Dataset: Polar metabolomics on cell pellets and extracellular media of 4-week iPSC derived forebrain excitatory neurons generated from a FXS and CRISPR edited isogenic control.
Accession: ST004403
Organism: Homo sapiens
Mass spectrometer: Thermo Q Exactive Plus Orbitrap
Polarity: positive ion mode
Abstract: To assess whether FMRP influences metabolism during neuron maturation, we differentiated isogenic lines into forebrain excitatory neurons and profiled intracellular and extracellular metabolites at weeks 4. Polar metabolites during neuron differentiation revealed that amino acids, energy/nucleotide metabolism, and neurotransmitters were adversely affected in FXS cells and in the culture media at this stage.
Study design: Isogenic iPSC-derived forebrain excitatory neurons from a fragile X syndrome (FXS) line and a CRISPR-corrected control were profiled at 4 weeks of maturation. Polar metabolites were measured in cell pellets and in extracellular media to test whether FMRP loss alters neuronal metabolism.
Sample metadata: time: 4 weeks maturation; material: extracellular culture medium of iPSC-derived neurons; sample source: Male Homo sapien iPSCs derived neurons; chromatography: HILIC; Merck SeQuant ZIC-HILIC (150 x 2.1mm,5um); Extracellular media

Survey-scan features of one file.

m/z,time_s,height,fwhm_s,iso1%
276.196,144,8.7e5,152,21
684.203,144,8.2e5,78,-
621.210,145,9.3e5,14,35
344.228,145,8.1e5,7,-
275.139,147,1.7e6,6,14
184.061,147,1.5e6,9,9
300.202,147,9.4e5,7,14
302.196,148,8.2e6,6,16
203.092,148,4.4e6,7,8
239.149,148,2.2e6,7,8
339.130,148,1.4e6,7,16
251.131,148,1.1e6,7,-
192.160,148,7.9e5,9,8
488.154,150,1.5e7,9,21
114.092,150,4.1e6,4,-
123.056,150,1.5e6,28,-
113.108,150,1.1e6,19,-
510.136,150,9.4e5,6,23
282.115,150,8.3e5,7,21
171.113,151,3.0e6,61,-
195.123,151,2.4e6,16,10
83.061,151,1.3e6,21,-
72.081,151,1.0e6,23,7
97.076,152,1.7e6,11,-
111.092,152,1.1e6,13,-
116.071,154,2.2e6,21,-
131.118,154,1.8e6,31,-
110.072,155,1.0e6,21,-
97.077,157,2.3e6,6,-
114.067,157,1.2e6,61,-
100.113,157,1.1e6,96,-
90.092,157,8.8e5,158,-
140.082,157,8.1e5,87,-
400.102,158,1.5e8,41,15
114.092,158,5.3e6,10,6
799.196,158,1.8e6,37,37
122.072,158,1.0e6,20,-
821.178,158,8.6e5,45,-
74.061,158,8.4e5,69,-
74.097,161,3.8e6,7,-
422.084,161,2.1e6,48,19
127.087,161,1.1e6,100,-
267.145,161,1.0e6,23,13
160.076,162,1.7e6,16,10
111.092,162,1.5e6,10,-
112.087,162,1.3e6,23,-
206.104,165,4.3e7,26,10
123.056,165,1.3e6,13,-
338.146,167,4.4e7,23,15
130.159,167,1.8e6,7,-
111.092,169,1.6e6,7,8
112.087,171,1.2e6,9,10
124.087,171,9.5e5,38,-
151.096,172,1.2e6,17,9
88.076,174,4.4e6,84,-
74.097,174,4.4e6,13,-
73.077,174,3.3e6,38,4
178.123,174,2.6e6,47,-
98.072,174,2.5e6,43,-
122.072,174,1.1e6,69,-
206.139,174,9.8e5,23,12
97.077,175,2.6e6,23,6
111.092,175,1.7e6,33,7
225.111,177,1.9e6,18,5
110.072,177,1.2e6,72,-
126.078,177,1.1e6,14,-
224.114,178,9.7e7,18,10
154.072,178,1.1e7,18,5
123.056,179,1.8e6,7,-
74.097,184,4.6e6,10,-
171.149,184,2.9e6,30,-
83.061,184,1.6e6,129,6
101.071,184,8.7e5,67,-
118.087,184,8.3e5,103,-
186.113,185,5.0e6,99,11
355.063,185,2.4e6,14,24
208.154,185,9.9e5,21,12
98.072,189,2.1e6,45,-
79.022,191,4.6e6,13,3
202.180,191,4.0e6,20,12
167.093,191,3.5e6,6,-
123.056,194,4.2e7,13,7
172.097,194,2.3e6,107,-
97.077,197,1.9e6,43,-
112.087,197,1.4e6,26,-
167.093,198,7.4e6,11,9
74.097,198,4.4e6,19,-
72.081,201,1.3e6,50,-
171.149,202,3.0e6,13,-
130.159,202,2.0e6,24,-
131.118,202,1.9e6,98,-
246.170,207,6.5e6,24,13
72.081,207,1.5e6,13,-
171.149,209,3.0e6,6,-
113.108,209,2.2e6,74,-
171.085,217,4.9e6,6,-
134.060,217,1.4e6,6,-
112.087,218,1.1e6,10,-
121.040,218,9.4e5,17,8
170.081,222,8.7e7,12,9
152.071,222,1.2e7,10,8
171.149,222,3.3e6,35,-
134.060,222,2.3e6,6,7
130.159,222,1.9e6,19,-
113.071,224,8.6e5,10,-
226.119,228,3.0e6,26,12
111.092,228,1.5e6,12,-
112.087,228,1.1e6,49,-
113.071,228,9.4e5,12,6
168.066,230,9.5e6,14,10
150.055,230,8.5e6,14,9
74.097,230,4.7e6,27,-
88.076,230,4.1e6,14,-
100.112,231,9.0e5,12,-
232.154,235,1.4e7,23,12
171.113,237,2.0e6,16,-
116.071,238,1.5e6,9,-
150.113,240,1.7e6,20,8
88.076,244,4.1e6,28,-
113.108,244,2.4e6,35,-
128.954,245,9.9e5,75,-
268.104,247,2.5e6,17,12
74.097,248,4.0e6,4,-
74.061,251,1.0e6,30,5
74.097,260,4.8e6,25,-
220.118,264,9.0e6,20,10
305.124,264,9.0e6,22,15
171.113,264,2.0e6,20,-
136.062,266,1.7e6,7,-
245.095,269,9.1e5,23,-
130.159,272,1.9e6,39,-
111.092,272,1.4e6,41,-
100.113,272,9.0e5,35,-
88.076,273,3.8e6,13,-
166.086,273,1.4e6,7,-
114.067,275,9.7e6,7,5
120.081,276,6.9e6,4,-
115.123,277,8.0e5,94,-
218.139,279,8.6e6,17,11
166.072,279,2.1e6,19,-
100.112,279,9.9e5,31,-
74.097,280,5.5e6,24,-
88.076,280,4.6e6,18,6
234.077,282,3.1e6,30,-
250.051,282,9.4e5,17,-
86.061,282,8.3e5,24,-
171.113,283,3.4e6,31,-
107.049,287,6.2e6,7,9
105.070,287,8.2e5,16,-
166.086,289,9.7e8,13,10
120.081,289,6.6e8,14,0
144.081,289,2.5e7,13,12
118.065,289,2.0e7,14,9
190.086,289,9.1e6,13,13
131.049,289,8.2e6,13,10
207.113,289,7.7e6,14,12
210.050,289,4.3e6,18,14
91.055,289,4.3e6,11,11
172.106,289,3.5e6,11,-
418.112,289,2.2e6,23,25
148.076,289,1.6e6,14,-
188.068,289,1.5e6,16,-
172.076,289,9.1e5,13,-
77.039,289,8.5e5,13,-
192.102,289,8.2e5,16,-
121.084,290,5.8e7,14,4
149.060,290,9.2e6,14,10
167.083,290,3.7e6,14,-
387.195,290,1.2e6,23,-
119.073,290,8.8e5,14,-
103.055,292,4.2e7,14,9
212.095,292,1.5e7,53,8
166.081,292,5.6e6,11,-
120.085,292,5.1e6,14,-
120.077,292,4.3e6,14,-
126.101,292,1.9e6,14,-
166.100,292,1.8e6,11,-
166.108,292,1.6e6,10,-
120.095,292,1.4e6,11,-
166.066,292,1.4e6,9,-
244.098,292,1.2e6,27,-
102.047,292,1.2e6,14,-
161.108,292,1.1e6,14,-
137.046,293,1.5e7,4,-
166.070,293,1.8e6,7,-
120.090,293,1.6e6,10,-
166.075,293,1.3e6,17,-
166.016,293,1.0e6,16,-
166.154,293,8.1e5,17,-
166.103,294,9.5e5,18,-
302.125,299,5.0e6,10,12
159.028,300,2.0e7,17,6
88.076,300,4.9e6,7,-
330.060,300,2.5e6,17,15
116.071,300,2.3e6,66,-
200.054,300,1.9e6,17,7
295.066,302,1.6e6,13,13
137.046,303,7.3e7,16,6
175.002,303,2.7e6,17,8
138.043,303,1.1e6,16,-
86.097,303,8.8e5,10,-
112.051,304,7.4e6,16,4
74.097,304,6.0e6,26,-
182.104,304,2.3e6,11,9
139.098,304,1.1e6,14,-
250.080,304,9.1e5,13,8
228.098,304,8.5e5,14,9
116.071,306,2.1e6,10,-
98.072,306,1.1e6,29,-
97.076,306,9.4e5,43,-
139.123,306,8.7e5,73,13
88.076,307,4.7e6,19,-
124.087,310,8.7e5,11,-
86.097,312,2.4e7,6,-
72.081,312,2.2e6,106,-
83.061,312,1.0e6,30,-
111.092,313,1.4e6,24,8
104.071,314,1.1e6,31,-
222.116,316,6.2e6,48,12
209.092,316,4.9e6,10,10
192.066,316,1.5e6,11,12
126.066,316,9.2e5,17,-
136.076,316,8.3e5,27,-
156.077,317,8.0e5,26,-
277.062,319,3.6e6,9,9
139.119,319,1.7e6,13,-
262.091,319,8.7e5,16,-
124.087,322,2.6e6,16,8
168.077,322,1.4e6,16,12
737.285,323,3.9e6,10,36
198.087,324,3.3e7,14,9
110.072,324,2.6e6,14,5
450.193,324,1.2e6,13,-
975.383,324,1.1e6,20,46
284.164,326,8.7e6,14,13
88.076,327,3.0e6,14,-
436.186,327,1.4e6,13,-
239.072,327,1.1e6,16,-
460.214,327,8.4e5,11,-
99.091,327,8.3e5,8,-
86.097,329,1.2e8,6,-
204.123,329,1.3e7,16,12
239.119,330,9.2e6,8,10
239.096,332,1.3e7,14,-
239.122,332,4.0e6,18,-
239.224,332,1.9e6,10,-
477.205,333,2.5e8,17,18
715.303,333,1.4e7,14,30
118.086,333,8.1e6,6,-
132.096,333,2.7e6,10,-
953.401,333,2.1e6,15,59
99.091,333,1.7e6,13,-
87.094,333,9.8e5,11,-
239.106,334,1.8e9,17,8
86.097,334,2.8e8,8,6
240.104,334,1.1e7,18,-
221.095,334,9.4e5,15,-
132.102,336,5.3e8,15,0
370.200,336,5.8e7,14,15
133.105,336,3.5e7,15,3
173.129,336,5.8e6,18,-
152.037,336,1.4e6,18,-
242.098,336,8.3e5,11,-
239.126,337,2.8e6,20,-
239.079,337,2.7e6,14,-
86.100,337,2.2e6,13,-
80.050,337,1.6e6,17,-
239.228,337,1.1e6,13,-
477.233,339,1.0e6,18,-
133.032,340,7.2e6,4,-
132.106,340,2.9e6,15,-
132.109,340,1.4e6,13,-
239.144,340,1.3e6,17,-
239.140,340,1.1e6,8,-
86.097,341,2.4e8,8,0
118.087,341,2.3e7,14,5
130.159,341,3.8e6,10,-
239.064,341,9.3e5,7,-
131.118,343,3.8e6,51,-
147.113,343,2.3e6,43,-
127.087,343,1.6e6,18,-
74.061,343,8.2e5,11,-
146.060,344,3.4e6,7,-
388.157,344,3.3e6,11,16
129.102,344,8.3e5,8,-
156.072,346,1.8e6,11,-
150.058,347,5.3e7,11,6
443.196,347,1.9e7,11,21
133.032,347,1.8e7,11,6
104.053,347,5.3e6,13,-
130.159,347,4.6e6,6,-
737.285,347,3.5e6,11,-
102.055,347,1.2e6,14,-
188.071,348,1.1e8,14,11
205.097,348,9.5e7,14,12
86.097,348,7.3e7,9,-
499.187,348,6.4e6,13,19
146.060,348,5.0e6,9,9
159.092,348,3.2e6,14,12
144.081,348,2.5e6,14,14
118.065,348,2.4e6,14,-
515.161,348,8.6e5,14,17
232.118,350,6.3e6,29,12
132.081,350,2.3e6,14,-
138.055,350,1.2e6,4,-
170.060,350,9.2e5,14,-
130.159,351,5.5e6,10,9
261.088,353,1.3e7,14,8
277.062,353,4.6e6,17,12
171.149,353,3.1e6,28,13
186.113,353,2.4e6,31,-
116.071,353,2.2e6,47,-
302.114,353,8.3e5,13,-
139.050,354,1.1e7,13,6
88.076,356,4.4e6,21,-
283.070,356,9.1e5,17,10
138.055,357,3.5e6,11,7
115.123,357,1.4e6,44,-
124.087,357,8.9e5,37,7
112.051,360,4.0e6,13,4
244.093,360,1.4e6,13,10
266.075,361,1.7e6,13,13
74.097,364,6.6e6,23,-
113.108,364,3.3e6,49,-
152.057,369,1.3e6,6,7
100.113,369,1.1e6,31,-
72.081,370,4.2e6,26,-
74.097,373,6.4e6,19,-
282.120,373,1.3e6,16,20
127.050,374,1.3e6,6,-
129.102,374,1.2e6,7,-
100.112,374,1.1e6,20,9
174.039,374,1.0e6,13,8
104.071,377,1.5e6,43,-
72.081,379,1.6e8,6,-
222.116,379,6.1e6,21,12
171.113,380,3.0e6,53,-
339.195,380,8.6e5,13,-
129.102,381,2.3e6,11,-
96.081,381,1.3e6,16,-
118.087,383,4.7e8,11,6
72.081,383,1.9e8,6,5
119.084,383,1.6e6,13,-
162.050,383,1.4e6,16,-
123.103,383,1.1e6,13,-
159.113,384,6.4e6,13,10
80.050,384,1.3e6,14,-
73.078,384,7.9e5,13,-
72.081,386,1.9e8,10,5
116.071,386,6.0e7,4,-
308.134,386,5.6e6,16,-
222.097,386,1.1e6,13,-
364.100,386,1.1e6,18,33
330.116,386,9.6e5,18,-
342.118,389,4.0e6,17,18
74.097,391,4.9e6,21,-
116.060,391,1.4e6,14,-
116.066,393,9.0e6,14,-
309.137,393,9.2e5,14,-
116.064,394,3.3e6,17,-
192.576,394,1.3e6,10,-
157.097,396,1.2e7,14,-
117.068,396,7.1e6,9,6
160.035,396,2.3e6,20,-
182.092,396,1.9e6,16,-
244.098,396,1.2e6,24,-
310.107,396,1.1e6,11,-
384.144,396,7.9e5,13,-
116.071,397,1.9e9,17,6
70.066,397,1.1e8,13,-
337.179,397,2.4e6,23,15
98.060,397,1.4e6,16,-
231.134,397,9.1e5,18,-
117.068,399,7.7e6,11,6
368.166,399,3.2e6,11,31
138.053,399,2.9e6,17,-
121.087,399,2.6e6,17,-
70.066,400,8.5e7,7,8
116.078,400,4.2e6,14,14
158.101,400,8.6e5,17,-
116.074,401,1.1e7,14,5
250.051,401,2.3e6,24,-
117.077,401,2.2e6,16,-
116.112,401,2.2e6,20,-
117.077,401,1.8e6,17,-
116.079,403,4.8e6,7,-
116.085,403,1.8e6,8,-
116.059,404,2.4e6,14,-
182.081,406,2.5e7,14,9
136.076,406,7.0e6,14,9
165.055,406,6.2e6,13,10
234.077,406,5.2e6,24,8
123.044,406,2.6e6,13,-
119.049,406,1.5e6,14,-
147.044,406,1.2e6,14,-
91.055,407,1.0e6,13,-
90.092,408,1.0e6,49,-
74.097,410,7.2e6,7,-
88.076,410,4.0e6,13,-
226.045,410,1.2e6,19,-
